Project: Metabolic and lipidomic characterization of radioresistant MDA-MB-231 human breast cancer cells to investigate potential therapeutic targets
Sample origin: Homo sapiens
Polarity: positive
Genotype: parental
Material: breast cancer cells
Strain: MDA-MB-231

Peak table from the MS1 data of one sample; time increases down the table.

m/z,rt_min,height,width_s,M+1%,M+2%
614.1,0.76,1.7e4,13,-,-
627.8,0.76,1.6e4,1,-,-
1086.7,0.76,1.6e4,2,-,-
1169.5,0.76,1.4e4,3,78,-
762.4,0.76,2.6e4,4,-,-
799.8,0.76,2.3e4,3,-,-
1068.5,0.76,1.9e4,2,60,-
836.3,0.76,1.8e4,3,-,-
622.9,0.76,1.8e4,5,-,-
607.9,0.76,1.8e4,4,-,-
632.7,0.76,1.7e4,3,-,-
987.5,0.76,1.6e4,2,-,-
1041.3,0.76,1.6e4,4,-,-
1040.6,0.76,1.5e4,4,-,-
592.8,0.76,3.0e4,8,-,-
747.5,0.76,2.9e4,3,-,-
816.9,0.76,2.8e4,5,-,-
610.4,0.76,2.4e4,1,-,-
1035.3,0.76,2.0e4,1,-,-
798.7,0.76,1.8e4,5,-,-
798.0,0.76,1.7e4,4,-,-
831.8,0.76,1.6e4,7,-,-
537.2,0.76,1.6e4,6,-,-
633.0,0.76,1.5e4,2,-,-
679.8,0.76,1.5e4,3,-,-
783.8,0.76,2.5e4,4,-,-
746.2,0.76,1.9e4,2,-,-
796.7,0.76,1.9e4,7,-,-
769.5,0.76,1.7e4,9,-,-
1060.0,0.76,1.6e4,1,-,-
1086.2,0.76,1.6e4,1,-,-
773.2,0.76,1.5e4,7,-,-
563.2,0.76,2.5e4,3,-,-
748.4,0.76,2.5e4,2,-,-
806.4,0.76,1.9e4,8,-,-
795.3,0.76,1.8e4,5,-,-
836.1,0.76,1.8e4,5,-,-
504.6,0.76,1.5e4,2,-,-
817.1,0.77,3.0e4,25,-,-
718.2,0.77,2.2e4,3,-,-
577.2,0.77,2.2e4,9,-,-
613.8,0.77,1.8e4,1,-,-
777.3,0.77,1.7e4,8,-,-
480.7,0.77,1.6e4,3,-,-
707.5,0.77,1.5e4,5,-,-
777.0,0.77,1.5e4,4,-,-
1168.4,0.77,1.8e4,6,-,-
615.0,0.77,1.8e4,9,-,-
686.1,0.77,1.8e4,6,-,-
1130.7,0.77,1.8e4,1,-,-
585.5,0.77,1.7e4,1,-,-
703.8,0.77,1.5e4,6,-,-
785.8,0.77,2.6e4,3,-,-
624.1,0.77,1.9e4,4,-,-
1073.5,0.77,1.6e4,1,-,-
641.1,0.77,1.6e4,5,-,-
895.6,0.77,2.4e4,5,-,-
782.3,0.77,2.4e4,3,-,-
622.5,0.77,2.3e4,1,-,-
579.3,0.77,1.9e4,2,-,-
1035.2,0.77,1.7e4,3,-,-
537.2,0.77,1.6e4,4,-,-
677.1,0.77,1.5e4,3,-,-
771.7,0.77,1.5e4,1,-,-
828.8,0.77,1.5e4,2,-,-
718.6,0.77,2.5e4,4,-,-
626.8,0.77,2.5e4,5,-,-
613.0,0.77,2.3e4,15,64,-
593.7,0.77,2.0e4,1,-,-
837.2,0.77,1.7e4,4,-,-
796.5,0.77,1.7e4,11,-,-
795.8,0.77,1.7e4,7,-,-
986.4,0.77,1.7e4,4,-,-
655.3,0.77,1.5e4,1,-,-
595.3,0.78,2.6e4,1,-,-
832.0,0.78,2.1e4,7,-,-
772.5,0.78,2.1e4,6,-,-
703.5,0.78,1.8e4,6,-,-
831.0,0.78,1.6e4,4,-,-
837.1,0.78,1.6e4,2,-,-
625.3,0.78,2.2e4,5,-,-
815.1,0.78,2.1e4,7,-,-
794.5,0.78,1.8e4,6,-,-
577.1,0.78,2.4e4,6,-,-
782.8,0.78,2.1e4,2,-,-
504.6,0.78,2.0e4,4,-,-
986.4,0.78,2.0e4,4,-,-
810.2,0.78,1.9e4,4,-,-
684.4,0.78,1.9e4,3,-,-
640.4,0.78,1.7e4,6,-,-
577.8,0.78,1.6e4,5,-,-
609.4,0.78,2.9e4,2,-,-
1014.3,0.78,2.3e4,8,-,-
508.7,0.78,2.3e4,5,-,-
576.5,0.78,2.1e4,3,-,-
720.0,0.78,2.1e4,3,-,-
721.4,0.78,2.0e4,5,-,-
733.2,0.78,2.0e4,1,-,-
835.4,0.78,1.9e4,6,-,-
605.1,0.78,1.4e4,1,-,-
